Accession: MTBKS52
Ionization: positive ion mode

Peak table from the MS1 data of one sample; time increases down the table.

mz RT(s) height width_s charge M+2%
294.088 191 1.6e1 3 - -
158.004 191 1.5e1 9 - -
223.108 191 3.8e1 4 - -
623.202 191 3.4e1 3 - -
192.066 191 2.7e1 5 - -
159.091 192 2.0e1 4 - -
130.067 192 1.6e1 3 - -
190.084 193 1.8e1 5 - -
438.156 193 1.5e1 3 - -
353.083 194 7.5e1 4 - -
308.169 194 2.9e1 4 - -
563.238 196 1.9e1 2 - -
259.111 196 1.5e1 3 - -
727.210 197 6.5e1 3 1 -
186.957 197 1.9e1 5 - -
158.001 197 1.7e1 12 - -
494.169 198 2.5e1 3 - -
277.118 199 4.3e1 2 - -
171.065 199 4.5e1 4 - -
195.068 199 2.4e1 3 - -
169.051 199 2.4e1 2 - -
111.020 200 2.6e1 18 - -
113.964 200 5.1e1 24 - -
727.186 200 2.6e1 3 - -
265.150 201 6.8e1 4 - -
263.143 201 3.4e1 3 - -
227.163 201 3.1e1 3 - -
102.092 201 1.6e1 3 - -
145.086 202 2.6e1 3 - -
114.087 203 1.8e1 3 - -
363.108 203 1.8e1 2 - -
186.954 204 2.1e1 5 - -
339.106 205 2.4e1 4 - -
177.052 206 1.5e1 3 - -
147.044 207 6.8e1 5 - -
113.965 207 5.9e1 14 1 -
303.144 208 1.5e1 3 - -
316.214 209 3.5e1 3 - -
111.981 209 1.4e1 5 - -
693.062 209 3.7e1 4 - -
102.092 210 1.9e1 7 - -
467.134 210 1.7e1 3 - -
583.160 210 3.3e1 4 - -
344.175 210 2.1e1 5 - -
130.967 211 3.9e1 34 - -
371.151 211 2.4e1 4 - -
111.020 212 2.3e1 13 - -
341.142 212 1.4e1 3 - -
117.091 213 6.1e1 3 - -
363.108 213 4.5e1 3 - -
457.108 213 4.3e1 6 - -
128.952 213 4.2e1 35 - -
127.074 213 3.6e1 4 - -
279.135 214 5.8e1 4 - -
295.129 215 5.4e1 4 - -
377.177 215 1.9e1 3 - -
147.044 216 1.6e1 5 - -
111.984 216 1.3e1 6 - -
1214.201 216 4.6e1 3 - -
597.144 216 3.1e1 3 - -
612.114 216 1.4e1 4 - -
635.067 217 3.4e1 2 - -
614.135 217 3.5e1 4 1 -
130.159 218 4.0e1 3 - -
368.112 219 2.5e1 3 - -
178.060 219 2.4e1 3 - -
158.003 219 1.4e1 13 - -
727.203 220 6.5e1 5 - -
450.130 220 1.4e1 4 - -
449.104 220 6.2e1 4 - -
444.216 220 5.4e1 3 - -
565.154 220 2.5e1 6 - -
111.980 220 1.8e1 6 - -
293.114 221 7.0e1 3 - -
141.961 221 4.6e1 11 - -
155.000 221 1.4e1 4 - -
452.167 221 4.4e1 3 - -
467.118 221 3.8e1 5 - -
393.148 221 1.6e1 4 - -
147.044 222 5.6e1 3 - -
186.954 222 2.0e1 11 - -
743.195 223 6.0e1 4 - -
128.950 224 3.3e1 8 - -
113.964 224 5.4e1 10 - -
437.205 224 4.6e1 4 - -
245.184 225 2.7e1 3 - -
128.953 226 3.9e1 3 - -
1794.337 227 2.5e1 3 1 -
597.149 228 7.5e1 6 - -
338.542 228 2.9e1 5 - -
1185.273 228 1.4e1 4 - -
634.067 228 5.1e1 3 - -
581.512 228 1.9e1 3 - -
582.683 229 5.1e1 3 - -
177.053 230 2.4e1 3 - -
634.058 231 6.2e1 6 - -
933.277 231 2.2e1 3 - -
597.140 232 4.7e1 2 - -
600.105 233 4.6e1 2 - -
341.138 233 4.4e1 5 - -
587.150 234 4.7e1 4 - -
458.220 234 4.2e1 2 - -
102.092 234 1.5e1 9 - -
723.085 234 5.8e1 3 - -
169.045 234 2.2e1 4 - -
385.129 235 6.6e1 3 - -
627.151 235 4.3e1 3 - -
634.137 235 2.2e1 3 - -
210.155 235 1.7e1 3 - -
787.212 237 3.5e1 4 1 -
153.126 237 2.0e1 4 - -
461.248 237 1.8e1 4 - -
640.276 238 7.2e1 2 - -
758.213 238 2.9e1 5 - -
461.256 238 1.9e1 5 - -
111.020 238 3.6e1 14 - -
130.966 238 3.2e1 19 - -
177.055 238 1.9e1 5 - -
102.090 239 1.7e1 9 - -
580.134 239 1.7e1 4 - -
141.958 239 3.9e1 14 - -
128.951 239 3.2e1 12 - -
635.286 240 2.0e1 3 - -
360.213 240 1.5e1 3 - -
433.992 240 1.4e1 5 - -
726.016 240 5.5e1 2 - -
432.006 240 3.2e1 4 - -
209.151 241 6.9e1 5 - -
401.159 242 2.9e1 3 - -
654.297 242 2.6e1 3 - -
432.271 242 1.7e1 4 - -
416.228 243 2.3e1 4 - -
452.226 243 6.0e1 3 - -
592.116 243 5.6e1 3 - -
619.066 243 4.5e1 5 - -
433.110 243 1.8e1 4 - -
618.065 244 6.2e1 4 - -
664.072 244 5.3e1 4 - -
1746.373 244 5.2e1 3 - -
445.110 244 3.6e1 4 - -
1521.282 245 3.0e1 3 - -
1295.201 245 4.9e1 2 - -
304.165 245 4.6e1 3 - -
732.060 246 2.5e1 2 - -
434.014 246 5.0e1 5 - -
479.039 246 1.7e1 3 - -
448.100 248 7.4e1 4 - -
774.189 249 3.2e1 3 - -
618.065 249 6.8e1 4 - -
587.138 249 6.4e1 5 - -
610.257 249 4.5e1 4 - -
1185.228 249 3.1e1 3 - -
1694.456 250 6.5e1 3 1 -
619.070 250 6.2e1 2 - -
1131.304 250 3.4e1 3 - -
900.628 250 2.0e1 3 - -
618.561 250 1.7e1 4 - -
591.607 250 3.0e1 4 - -
666.080 250 1.3e1 7 - -
603.111 251 3.0e1 3 - -
155.069 252 1.8e1 3 - -
158.005 253 2.1e1 3 - -
369.115 253 2.2e1 3 - -
100.506 253 1.4e1 3 - -
177.054 254 5.2e1 2 - -
757.212 254 3.3e1 3 - -
758.236 254 1.5e1 4 - -
128.952 254 3.9e1 10 - -
301.173 254 1.8e1 3 - -
186.958 255 1.8e1 6 - -
611.156 255 6.5e1 8 - -
237.193 255 5.9e1 4 - -
633.124 257 4.0e1 4 - -
617.150 257 6.2e1 4 - -
1245.233 257 2.3e1 3 - -
102.092 257 1.6e1 16 - -
533.169 258 2.8e1 4 - -
346.234 258 2.2e1 3 - -
325.044 258 2.0e1 3 - -
634.112 258 1.4e1 4 - -
435.211 259 1.6e1 5 - -
141.959 260 4.7e1 33 - -
186.954 260 2.4e1 4 - -
593.152 261 3.0e1 3 - -
128.953 261 4.1e1 14 - -
737.138 261 3.4e1 2 - -
157.999 261 2.0e1 5 - -
580.180 262 1.4e1 3 - -
105.033 263 6.3e1 3 - -
147.044 263 2.7e1 3 - -
518.219 263 3.8e1 3 - -
186.958 263 2.5e1 4 - -
795.154 263 2.3e1 3 - -
755.181 264 7.5e1 3 - -
756.194 264 6.5e1 3 - -
771.211 264 5.6e1 3 - -
337.056 264 5.1e1 3 - -
320.075 265 6.1e1 4 - -
627.484 265 4.0e1 3 - -
623.129 265 3.9e1 4 - -
